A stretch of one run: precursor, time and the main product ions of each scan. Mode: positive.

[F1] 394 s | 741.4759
133.0836 (40);
177.1513 (25);
213.2201 (27);
221.1414 (25);
257.2514 (30);
269.1595 (25);
400.8951 (26);
627.4633 (45);
644.4959 (100);
645.4977 (77)

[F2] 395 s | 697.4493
89.0635 (25);
177.1090 (24);
239.1542 (22);
257.2468 (32);
312.8751 (29);
583.4467 (22);
583.4930 (25);
600.4669 (100);
601.4675 (33);
602.4731 (26)

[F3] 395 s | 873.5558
177.1113 (36);
257.2467 (22);
268.8954 (22);
363.0875 (24);
759.5204 (32);
776.5701 (100);
777.5773 (51);
778.5696 (33);
805.0004 (21);
857.5574 (27)

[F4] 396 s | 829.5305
133.0834 (41);
177.1085 (35);
223.1590 (35);
226.9613 (44);
265.2016 (42);
309.1938 (49);
383.2384 (37);
732.5369 (100);
733.5475 (59);
737.5093 (35)

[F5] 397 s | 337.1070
89.0598 (27);
244.8786 (4);
253.9608 (17);
279.1357 (41);
311.6740 (12);
311.9442 (18);
321.3250 (20);
333.9470 (13);
337.1087 (100)

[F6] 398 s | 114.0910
96.8864 (10);
97.0645 (16);
114.0928 (100)

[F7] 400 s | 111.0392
88.0234 (100);
96.9352 (38);
97.0918 (35)

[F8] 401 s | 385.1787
122.0356 (51);
304.8467 (52);
324.3211 (41);
326.0382 (44);
337.7827 (49);
351.3503 (68);
360.2217 (41);
373.2138 (35);
383.1799 (82);
385.1781 (100)

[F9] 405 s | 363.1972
90.9780 (30);
151.0911 (35);
217.1599 (9);
221.1593 (27);
249.1432 (28);
270.0410 (27);
281.2438 (100);
282.2522 (25);
344.1997 (33);
345.8761 (17)

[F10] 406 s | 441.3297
80.9642 (42);
140.0704 (50);
289.1678 (37);
329.9915 (37);
340.7105 (41);
342.9098 (51);
372.9606 (37);
383.1857 (100);
384.1904 (40);
425.8087 (40)

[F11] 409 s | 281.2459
82.9420 (30);
102.9444 (5);
221.0706 (41);
281.2420 (100)

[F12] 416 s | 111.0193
88.0206 (85);
99.0111 (90);
100.0284 (73);
109.0197 (100)

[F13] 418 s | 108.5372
98.5093 (100);
98.5251 (50)

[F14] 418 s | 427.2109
90.9778 (10);
142.9385 (12);
177.1088 (17);
221.1441 (14);
223.1678 (10);
248.8761 (12);
308.1458 (10);
409.2727 (9);
420.2927 (13);
427.2100 (100)

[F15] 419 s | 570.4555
89.0578 (34);
117.9548 (31);
221.1412 (32);
222.9600 (27);
277.0831 (28);
500.9445 (30);
553.4297 (43);
554.4255 (26);
555.4444 (36);
570.4541 (100)

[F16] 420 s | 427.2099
135.1142 (26);
151.1226 (21);
305.9165 (19);
340.8731 (21);
347.3154 (18);
382.1725 (21);
384.1921 (21);
401.1932 (19);
425.2863 (19);
427.2093 (100)

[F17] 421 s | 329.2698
112.8977 (33);
121.1041 (58);
123.1184 (36);
149.0608 (56);
155.1422 (39);
219.2115 (100);
237.2248 (41);
238.2265 (43);
281.1888 (35);
312.1895 (38)

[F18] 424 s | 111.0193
74.9776 (58);
88.9997 (100);
100.0364 (82);
109.0135 (77)

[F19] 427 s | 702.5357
117.0918 (42);
133.0872 (48);
193.0395 (22);
271.2704 (25);
283.1820 (23);
327.2455 (23);
358.9554 (23);
487.1199 (25);
660.7863 (23);
702.5282 (100)

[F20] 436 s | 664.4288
133.0858 (39);
177.1127 (46);
328.1957 (29);
371.2199 (27);
484.3818 (20);
567.4584 (19);
584.4739 (100);
584.5405 (30);
585.4681 (59);
586.4808 (27)

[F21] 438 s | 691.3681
168.1044 (10);
289.9355 (11);
305.1800 (15);
337.9618 (10);
435.3038 (14);
571.4128 (18);
591.4314 (10);
611.4576 (10);
646.1004 (10);
691.3670 (100)

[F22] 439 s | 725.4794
133.0850 (40);
145.0822 (21);
177.1131 (32);
277.1774 (26);
285.2808 (31);
285.3302 (23);
628.5013 (100);
629.4990 (48);
633.4501 (54);
725.4767 (25)

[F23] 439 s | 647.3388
343.8895 (29);
418.2373 (28);
443.2114 (26);
455.7726 (29);
493.9483 (28);
500.3531 (26);
511.9047 (28);
528.3843 (27);
579.9734 (25);
647.3430 (100)

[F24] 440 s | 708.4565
89.0579 (25);
139.1485 (25);
186.9159 (22);
309.1870 (25);
355.2740 (23);
537.1255 (25);
611.4700 (46);
612.4807 (44);
628.5035 (100);
629.4964 (40)

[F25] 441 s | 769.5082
133.0839 (33);
171.0816 (31);
309.1868 (27);
312.0456 (27);
447.2130 (31);
633.0446 (34);
655.4971 (41);
655.5433 (27);
672.5300 (100);
673.5276 (65)

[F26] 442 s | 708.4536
177.1115 (79);
193.0726 (43);
293.8582 (43);
299.2086 (46);
332.9193 (45);
408.8507 (51);
472.2863 (50);
611.4828 (50);
628.5038 (100);
630.4863 (43)

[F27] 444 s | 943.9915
90.9778 (22);
133.0848 (19);
323.2227 (22);
375.0977 (20);
425.1644 (20);
857.0033 (21);
926.8735 (23);
940.9675 (30);
941.6456 (24);
943.9885 (100)

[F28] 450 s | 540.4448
133.0870 (48);
239.1573 (39);
309.1904 (38);
327.2003 (100);
330.2950 (37);
337.1913 (39);
435.3663 (54);
494.8902 (43);
515.2297 (39);
523.4159 (39)

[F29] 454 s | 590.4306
90.0625 (48);
124.0799 (40);
148.9338 (33);
365.2080 (34);
445.3108 (31);
489.3073 (45);
510.4307 (31);
530.2761 (31);
587.9480 (47);
590.4305 (100)

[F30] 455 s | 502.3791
87.9787 (6);
141.0757 (7);
179.1227 (6);
231.0135 (6);
234.9702 (6);
237.2306 (8);
375.1329 (6);
405.3626 (8);
422.3766 (11);
502.3781 (100)

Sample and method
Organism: Homo sapiens
Instrument: maXis
This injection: material: skin swab, Armpit; treatment: personal products resumed; method: C18 positive ESI, maXis Q-TOF; clinical group: healthy; time: week 9
Study: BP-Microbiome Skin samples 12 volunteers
